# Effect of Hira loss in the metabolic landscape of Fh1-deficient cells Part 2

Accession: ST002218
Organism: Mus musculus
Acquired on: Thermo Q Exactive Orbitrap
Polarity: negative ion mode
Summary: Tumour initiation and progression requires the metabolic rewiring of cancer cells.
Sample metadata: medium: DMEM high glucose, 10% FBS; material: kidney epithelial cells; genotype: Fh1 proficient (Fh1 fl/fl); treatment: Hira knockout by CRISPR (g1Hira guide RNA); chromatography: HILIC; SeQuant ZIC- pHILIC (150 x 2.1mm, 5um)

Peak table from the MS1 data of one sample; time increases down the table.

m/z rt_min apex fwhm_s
404.151 1.35 3.6e5 15
236.106 1.35 3.5e5 9
239.129 1.35 2.4e5 18
225.186 1.35 1.9e5 11
661.401 1.35 1.9e5 9
358.224 1.35 1.4e5 9
323.154 1.35 1.2e5 5
200.174 1.35 1.2e5 25
465.289 1.35 9.9e4 13
235.134 1.35 8.8e4 13
374.140 1.35 7.8e4 7
621.306 1.37 6.3e5 16
239.060 1.37 5.7e5 21
365.140 1.37 3.6e5 9
221.155 1.37 3.5e5 13
244.138 1.37 2.4e5 7
315.254 1.37 2.1e5 8
291.161 1.37 2.1e5 10
267.233 1.37 1.9e5 13
357.149 1.37 1.8e5 13
409.224 1.37 1.8e5 15
349.145 1.37 1.6e5 7
279.162 1.37 1.6e5 19
736.532 1.37 1.3e5 16
265.181 1.37 1.0e5 9
311.223 1.37 9.3e4 10
353.049 1.39 9.2e5 10
269.140 1.39 6.1e5 10
522.284 1.39 2.5e5 11
585.362 1.39 1.9e5 15
427.235 1.39 1.8e5 13
619.290 1.39 1.7e5 14
735.531 1.39 1.5e5 18
390.163 1.39 1.5e5 13
593.274 1.39 1.5e5 10
98.814 1.39 1.3e5 13
197.155 1.39 8.6e4 16
253.145 1.41 9.2e5 8
343.171 1.41 5.2e5 18
597.305 1.41 4.9e5 15
